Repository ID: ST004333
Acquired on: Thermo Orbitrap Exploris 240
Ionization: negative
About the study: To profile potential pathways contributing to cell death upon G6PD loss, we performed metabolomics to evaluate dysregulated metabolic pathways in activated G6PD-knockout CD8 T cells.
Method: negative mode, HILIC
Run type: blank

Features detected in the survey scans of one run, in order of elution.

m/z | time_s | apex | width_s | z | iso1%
270.207 | 415 | 8.7e3 | 7 | - | -
262.872 | 415 | 8.4e3 | 82 | - | -
127.076 | 415 | 6.1e3 | 36 | - | -
114.019 | 415 | 5.0e3 | 52 | - | -
227.092 | 415 | 4.2e3 | 15 | - | -
271.155 | 415 | 4.0e3 | 8 | - | -
241.030 | 415 | 3.8e3 | 10 | - | -
293.016 | 415 | 3.7e3 | 13 | - | -
169.050 | 415 | 3.5e3 | 40 | - | -
185.118 | 417 | 3.5e4 | 12 | - | -
246.898 | 417 | 2.8e4 | 127 | - | -
327.181 | 417 | 1.5e4 | 10 | - | -
225.088 | 417 | 7.3e3 | 7 | - | -
167.071 | 417 | 6.7e3 | 55 | - | -
327.218 | 417 | 6.4e3 | 8 | - | -
258.969 | 417 | 5.4e3 | 190 | - | -
197.118 | 417 | 4.8e3 | 15 | - | -
255.160 | 417 | 4.2e3 | 15 | - | -
408.986 | 417 | 4.1e3 | 12 | - | -
158.911 | 417 | 4.0e3 | 25 | - | -
387.004 | 417 | 3.7e3 | 18 | - | -
271.191 | 417 | 3.5e3 | 10 | - | -
170.082 | 419 | 3.9e4 | 8 | - | -
267.090 | 419 | 3.4e4 | 15 | - | -
201.149 | 419 | 2.0e4 | 8 | - | -
227.035 | 419 | 9.2e3 | 15 | - | -
257.176 | 419 | 7.3e3 | 15 | - | -
183.066 | 419 | 7.0e3 | 40 | - | -
266.074 | 419 | 6.3e3 | 20 | - | -
136.015 | 419 | 5.7e3 | 42 | - | -
198.113 | 419 | 5.7e3 | 16 | - | -
249.017 | 419 | 5.5e3 | 12 | - | -
169.012 | 419 | 5.4e3 | 15 | - | -
163.015 | 419 | 4.3e3 | 30 | - | -
127.040 | 419 | 4.2e3 | 52 | - | -
210.931 | 419 | 3.5e3 | 48 | - | -
223.072 | 419 | 3.4e3 | 86 | - | -
465.145 | 420 | 8.2e4 | 5 | - | -
232.570 | 420 | 5.6e4 | 5 | - | -
187.134 | 420 | 4.1e4 | 8 | - | -
298.166 | 420 | 2.6e4 | 6 | - | -
173.118 | 420 | 2.2e4 | 10 | - | -
183.102 | 420 | 2.1e4 | 10 | - | -
215.015 | 420 | 2.0e4 | 13 | - | -
171.066 | 420 | 1.8e4 | 19 | - | -
264.160 | 420 | 1.5e4 | 207 | - | -
229.144 | 420 | 1.4e4 | 10 | - | -
199.097 | 420 | 1.3e4 | 20 | - | -
189.030 | 420 | 1.3e4 | 8 | - | -
213.077 | 420 | 1.2e4 | 20 | - | -
157.050 | 420 | 1.2e4 | 14 | - | -
329.233 | 420 | 1.2e4 | 10 | - | -
175.097 | 420 | 1.1e4 | 11 | - | -
185.045 | 420 | 1.1e4 | 60 | - | -
201.113 | 420 | 1.1e4 | 23 | - | -
231.160 | 420 | 1.0e4 | 6 | - | -
215.092 | 420 | 1.0e4 | 15 | - | -
227.129 | 420 | 9.7e3 | 16 | - | -
243.160 | 420 | 9.5e3 | 15 | - | -
201.077 | 420 | 9.0e3 | 21 | - | -
213.113 | 420 | 8.8e3 | 11 | - | -
243.123 | 420 | 8.7e3 | 16 | - | -
84.009 | 420 | 8.4e3 | 11 | - | -
211.097 | 420 | 7.8e3 | 18 | - | -
197.082 | 420 | 7.4e3 | 31 | - | -
215.129 | 420 | 7.2e3 | 25 | - | -
325.166 | 420 | 6.7e3 | 6 | - | -
131.071 | 420 | 6.7e3 | 148 | - | -
217.011 | 420 | 6.7e3 | 11 | - | -
206.009 | 420 | 6.3e3 | 13 | - | -
269.139 | 420 | 6.1e3 | 15 | - | -
257.139 | 420 | 6.0e3 | 11 | - | -
229.108 | 420 | 5.5e3 | 15 | - | -
217.144 | 420 | 5.5e3 | 8 | - | -
256.155 | 420 | 5.4e3 | 13 | - | -
199.061 | 420 | 5.3e3 | 18 | - | -
225.113 | 420 | 5.1e3 | 8 | - | -
225.999 | 420 | 5.0e3 | 8 | - | -
259.118 | 420 | 4.7e3 | 35 | - | -
159.102 | 420 | 4.7e3 | 31 | - | -
241.108 | 420 | 4.6e3 | 13 | - | -
255.124 | 420 | 4.6e3 | 8 | - | -
181.087 | 420 | 4.1e3 | 25 | - | -
161.035 | 420 | 4.1e3 | 6 | - | -
273.134 | 420 | 4.0e3 | 8 | - | -
189.076 | 420 | 3.6e3 | 6 | - | -
369.312 | 422 | 1.0e5 | 6 | - | -
228.160 | 422 | 7.4e4 | 6 | - | -
429.333 | 422 | 6.3e4 | 5 | - | -
157.087 | 422 | 3.5e4 | 9 | - | -
313.250 | 422 | 3.5e4 | 6 | - | -
397.343 | 422 | 3.3e4 | 6 | - | -
457.364 | 422 | 2.0e4 | 6 | - | -
143.071 | 422 | 1.8e4 | 16 | - | -
286.890 | 422 | 1.3e4 | 92 | 3 | 52
95.025 | 422 | 1.1e4 | 16 | - | -
197.093 | 422 | 1.1e4 | 18 | - | -
316.249 | 422 | 1.0e4 | 6 | - | -
100.004 | 422 | 9.6e3 | 11 | - | -
173.045 | 422 | 9.2e3 | 52 | - | -
